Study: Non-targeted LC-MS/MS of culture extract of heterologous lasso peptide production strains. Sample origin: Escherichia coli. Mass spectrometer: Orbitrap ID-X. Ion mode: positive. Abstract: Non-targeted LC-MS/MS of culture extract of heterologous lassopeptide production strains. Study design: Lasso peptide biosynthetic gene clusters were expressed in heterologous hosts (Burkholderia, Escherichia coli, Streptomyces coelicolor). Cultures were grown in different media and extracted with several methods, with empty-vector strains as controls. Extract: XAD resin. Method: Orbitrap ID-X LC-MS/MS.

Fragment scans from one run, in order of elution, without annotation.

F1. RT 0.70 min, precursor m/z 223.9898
219.0353:4 218.9841:79 201.0250:13 196.0459:5 191.0405:14 190.9891:89 173.0298:100 163.0454:10 162.9940:84 155.0192:12 153.0096:36 147.0501:5 145.0347:50 134.9990:77 127.0243:4 121.0345:7 116.9884:11 105.0032:7 103.0240:13 86.9928:8 70.0651:13 58.9979:4

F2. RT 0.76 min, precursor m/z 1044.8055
588.8220:8 568.8939:8 566.8923:8 552.7750:8 536.8074:8 500.9044:8 498.9031:9 468.8164:7 432.9201:19 430.9156:25 400.8318:8 364.9313:13 362.9263:28 332.8438:12 316.8701:9 264.8566:8 242.9265:11 228.9562:17 227.9552:7 226.9516:100 158.9640:32 122.9242:16

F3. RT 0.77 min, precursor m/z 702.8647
430.9138:8 362.9261:19 226.9516:100 158.9641:41 90.9766:34

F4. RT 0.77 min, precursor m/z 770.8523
430.9148:20 362.9267:24 226.9519:100 158.9642:35 90.9766:19

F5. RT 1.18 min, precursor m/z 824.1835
824.1814:15 689.1276:5 671.1183:20 591.1523:8 575.0969:57 573.1393:7 495.1302:70 477.1202:51 283.1227:25 265.1120:11 250.0936:100 144.0478:4 136.0616:10 122.0711:24 97.0281:6

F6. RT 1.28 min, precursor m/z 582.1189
308.0917:29 257.0247:100 254.1614:14 245.0247:18 233.0595:7 179.0487:25 178.0421:20 162.0221:15 130.0651:10 76.0215:11

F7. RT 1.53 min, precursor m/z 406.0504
406.0535:9 375.0358:9 350.0267:5 346.0313:6 333.0237:100 332.0163:22 316.0209:16 315.0136:15 298.0104:37 271.0405:11 270.0151:6 255.9961:26 255.0032:5 253.0292:4 237.9782:7 199.9604:10 129.1031:6 84.0812:4 70.0655:7

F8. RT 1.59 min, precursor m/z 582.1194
308.0918:27 257.0245:100 245.0244:16 233.0594:8 179.0484:25 178.0417:18 162.0219:14 143.0728:4 130.0650:10 76.0213:8

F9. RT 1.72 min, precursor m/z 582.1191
308.0916:29 257.0247:100 245.0246:19 233.0593:10 179.0487:26 178.0421:17 162.0222:15 130.0652:12 76.0215:11

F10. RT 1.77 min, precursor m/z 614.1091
322.0702:88 304.0600:5 257.1007:7 256.0928:57 247.0384:18 193.0277:7 182.0686:8 181.0608:100 155.0814:27 131.0451:8

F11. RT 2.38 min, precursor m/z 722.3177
428.2226:100 428.1529:4 392.1719:7 331.1676:21 328.1718:8 323.1777:8 295.1171:4 267.1213:6 226.1228:11 217.0856:4 216.1017:6 203.1214:4

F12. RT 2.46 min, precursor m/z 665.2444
567.2675:19 539.2721:25 454.1837:9 437.1574:8 426.1889:4 397.1626:5 380.1363:10 369.1673:6 312.0750:14 269.1038:10 252.0770:20 241.1087:12 214.0977:100

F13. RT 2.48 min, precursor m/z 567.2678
567.2670:49 539.2718:93 454.1835:37 426.1890:33 397.1625:28 369.1672:39 286.1306:12 269.1036:21 241.1086:100 214.0977:12

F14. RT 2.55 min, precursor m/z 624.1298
308.0911:21 257.0242:100 233.0592:5 221.0478:4 179.0486:17 178.0419:19 162.0220:9 130.0652:11 76.0215:6

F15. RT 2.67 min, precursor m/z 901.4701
491.2181:28 263.0702:18 229.1550:100 213.1236:57 182.0447:14 171.0766:6

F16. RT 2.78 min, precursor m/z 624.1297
308.0915:21 257.0245:100 233.0593:6 221.0479:4 179.0486:17 178.0420:20 162.0221:10 130.0652:11 76.0215:6

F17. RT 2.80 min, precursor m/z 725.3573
429.2267:12 428.2235:5 337.1312:9 280.1088:5 244.1337:100 244.1039:6 237.1030:4 227.1051:5 226.1226:8 217.1196:4 187.1107:4 171.0792:8 147.0788:14 129.1044:10 127.0887:8 122.0730:4 110.0723:5 86.0976:8 86.0612:11 84.0817:7 84.0451:4

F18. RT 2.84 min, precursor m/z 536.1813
536.1799:15 435.1334:7 417.1232:51 251.0374:42 229.1549:4 167.0929:6 122.0712:100 72.0807:5

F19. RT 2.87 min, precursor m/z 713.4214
486.2651:72 469.2383:8 389.2112:4 371.2000:7 339.2093:30 261.1494:4 226.1228:100 226.0957:6 198.1271:16 197.1322:4 148.0628:8 129.1042:12 115.0884:14 84.0819:8

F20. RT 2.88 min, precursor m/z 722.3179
452.2125:5 428.2227:100 392.1722:7 341.1889:4 339.1252:5 331.1676:19 328.1720:8 323.1773:8 296.1379:27 295.1345:38 267.1213:6 226.1228:11 217.1223:18 217.0856:5 216.1018:6 215.1430:4 203.1215:4 167.0925:13 166.0891:42 121.0860:7 120.0826:28 84.0456:5

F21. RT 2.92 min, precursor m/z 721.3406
537.3134:100 535.2966:8 478.2726:4 466.2729:5 454.2393:5 440.2589:12 351.2093:12 314.1774:6 294.1874:15 264.1390:5 254.1549:5 244.1337:18 217.1227:5 195.1167:4 187.1111:10 185.0954:4 169.1366:6 167.0844:8 166.0887:4 127.0885:7 98.0614:4 86.0613:5

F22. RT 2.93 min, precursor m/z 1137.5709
578.2874:100 560.2892:15 514.2847:10 384.7431:8 376.1919:50 350.1389:53 332.1256:20 312.1945:7 267.1354:7 245.0985:8 229.1555:59 217.1190:31 177.0292:6 173.0279:8 115.0862:7

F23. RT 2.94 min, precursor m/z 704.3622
563.5146:42 508.2499:16 360.1982:8 345.1835:100 328.1573:12 327.1732:16 261.1283:10 248.1288:10 244.1338:8 233.1328:10 231.1017:9 230.1176:16 226.1228:62 198.1271:16 197.1319:18 169.1365:26 136.0778:19 129.1044:7 115.0883:14 95.0870:6 86.0976:9 86.0612:7

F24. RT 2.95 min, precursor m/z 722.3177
429.2256:100 428.2225:76 393.1763:6 341.1879:5 332.1706:14 331.1674:24 329.1761:7 328.1715:6 324.1806:7 323.1771:8 295.1162:4 267.1204:8 244.1340:5 227.1259:5 226.1227:15 217.0858:6 216.1021:6 203.1211:6 171.0790:4 126.0571:5 98.0613:5 84.0455:4

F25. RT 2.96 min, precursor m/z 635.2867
392.1640:7 341.1818:100 328.1654:8 324.1554:14 296.1611:4 295.1114:4 267.1162:8 244.1293:43 227.1031:5 203.1179:4 195.1129:9 147.0765:7

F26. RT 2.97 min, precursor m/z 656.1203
322.0708:80 304.0609:5 257.1010:7 256.0932:57 247.0389:17 193.0279:6 182.0689:7 181.0610:100 155.0816:26 131.0453:7

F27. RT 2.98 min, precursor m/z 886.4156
886.4143:13 670.3408:100 653.3142:19 635.3041:8 573.2886:8 569.2934:5 551.2831:9 522.2195:10 437.2404:17 409.2458:12 340.1871:7 324.1559:41 296.1614:8 296.1244:6 227.1028:21 199.1077:6 195.1128:9

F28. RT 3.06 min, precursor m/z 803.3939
803.3987:23 633.2878:44 373.1722:100 356.1460:12 276.1186:7 261.1232:7 259.0921:9 258.1086:11 244.1286:5 233.1280:15 226.1186:36 198.1234:7 171.0757:4 129.1018:6 127.0866:5 115.0863:10

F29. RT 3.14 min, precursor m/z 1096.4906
868.3390:16 851.3137:21 740.2827:100 723.2560:32 611.2411:99 594.2151:24 500.2089:28 483.1825:42 466.1563:20 465.1724:14 386.1677:16 372.1517:14 369.1405:41 354.1403:16 351.1296:15 339.2024:21 337.1143:19 258.1083:20 243.1087:25 241.0819:28 229.1545:25 226.0822:19

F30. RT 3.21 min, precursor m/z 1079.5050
605.3015:9 604.2973:12 555.2456:12 283.1442:6 245.1131:100 244.1291:31 227.1021:4 136.0752:6
